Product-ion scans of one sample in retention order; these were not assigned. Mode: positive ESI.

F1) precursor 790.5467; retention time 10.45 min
[120.967  7 | 125.001  2 | 164.009  16 | 184.074  100 | 185.077  5 | 341.307  4 | 478.334  5 | 502.335  5 | 503.337  2 | 627.541  8 | 628.540  3 | 649.522  19 | 650.526  8 | 651.537  6 | 652.541  3 | 747.504  8 | 748.504  5 | 790.540  18]

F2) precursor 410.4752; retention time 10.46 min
[86.095  6 | 124.998  10 | 130.999  4 | 140.984  4 | 142.999  4 | 154.998  5 | 157.018  5 | 163.016  16 | 166.994  4 | 174.989  10 | 176.990  5 | 184.074  24 | 189.005  7 | 191.009  4 | 199.005  5 | 203.020  4 | 410.476  100]

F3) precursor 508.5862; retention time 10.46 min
[270.317  3 | 506.568  4 | 508.585  100]

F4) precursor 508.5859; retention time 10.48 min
[270.319  5 | 506.575  5 | 508.583  100]

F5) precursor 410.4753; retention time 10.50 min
[86.098  7 | 125.000  9 | 142.999  6 | 154.992  4 | 156.994  4 | 157.017  5 | 163.016  8 | 167.000  5 | 167.037  4 | 174.991  7 | 183.034  6 | 184.073  15 | 189.004  10 | 191.004  4 | 225.044  4 | 258.004  6 | 410.474  100]

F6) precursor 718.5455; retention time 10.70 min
[81.070  3 | 95.086  3 | 109.103  2 | 135.120  2 | 137.132  2 | 184.072  4 | 239.238  6 | 247.242  2 | 265.252  7 | 308.295  6 | 309.298  2 | 313.276  3 | 339.289  4 | 575.507  2 | 577.523  100 | 578.527  45 | 579.530  10]

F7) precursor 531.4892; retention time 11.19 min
[365.106  12 | 531.489  100]

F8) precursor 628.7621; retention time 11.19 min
[585.545  8 | 628.763  100]

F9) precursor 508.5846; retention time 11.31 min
[256.265  5 | 506.552  4 | 508.583  100]

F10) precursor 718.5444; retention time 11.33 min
[95.086  2 | 239.240  8 | 247.242  3 | 265.253  4 | 282.280  3 | 308.298  4 | 313.273  4 | 339.292  4 | 577.524  100 | 578.524  39 | 579.530  12 | 621.490  2]

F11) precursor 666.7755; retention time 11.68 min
[438.293  8 | 649.425  8 | 651.777  7 | 666.777  100]

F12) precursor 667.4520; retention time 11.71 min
[417.249  7 | 475.292  5 | 496.331  5 | 592.389  5 | 651.445  10 | 651.781  7 | 667.455  100]

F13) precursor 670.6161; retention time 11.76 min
[365.107  6 | 667.106  15 | 667.454  57 | 667.793  70 | 668.122  34 | 668.459  19 | 668.624  4 | 668.794  4 | 670.616  100]

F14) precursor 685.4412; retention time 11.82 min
[496.277  1 | 609.401  1 | 685.441  100]

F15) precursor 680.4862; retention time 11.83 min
[439.209  17 | 495.269  75 | 496.273  35 | 551.334  91 | 552.338  40 | 607.397  100 | 608.395  48 | 609.409  7 | 663.458  66 | 664.463  35 | 677.483  14]

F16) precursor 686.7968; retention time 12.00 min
[467.320  5 | 671.464  6 | 686.801  100]

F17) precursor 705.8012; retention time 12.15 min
[452.282  7 | 475.290  5 | 481.305  6 | 510.840  5 | 690.473  9 | 703.233  5 | 705.803  100]

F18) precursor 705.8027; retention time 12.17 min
[423.261  5 | 510.331  5 | 607.390  5 | 690.479  9 | 705.803  100]

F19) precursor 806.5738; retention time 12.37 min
[146.982  33 | 184.073  100 | 185.078  6 | 601.522  18 | 602.537  5 | 623.507  24 | 624.505  12 | 625.512  5 | 747.499  30 | 748.507  17 | 749.511  6 | 780.545  5 | 803.225  4 | 806.571  35]

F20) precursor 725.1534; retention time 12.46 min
[423.267  5 | 685.438  17 | 686.431  7 | 709.480  6 | 725.150  100]

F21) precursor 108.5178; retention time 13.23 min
[72.938  40 | 87.005  100 | 99.950  63 | 101.947  70]

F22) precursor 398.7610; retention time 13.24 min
[86.096  5 | 116.971  3 | 124.999  12 | 149.981  3 | 163.015  14 | 181.026  3 | 184.074  8 | 216.975  3 | 258.043  4 | 313.206  8 | 319.196  23 | 320.192  5 | 331.219  14 | 337.203  100 | 338.206  26 | 339.212  8 | 355.213  13 | 373.979  3]

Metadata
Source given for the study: food metagenome
MS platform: maXis
Preparation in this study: C18 reversed-phase UHPLC on a Bruker maXis Impact, positive polarity LC-MS/MS.
Sample: setting: food; material: plum spread; method: maXis Impact C18 RP-UHPLC positive mode
Data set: GFOP CMI workshop test data
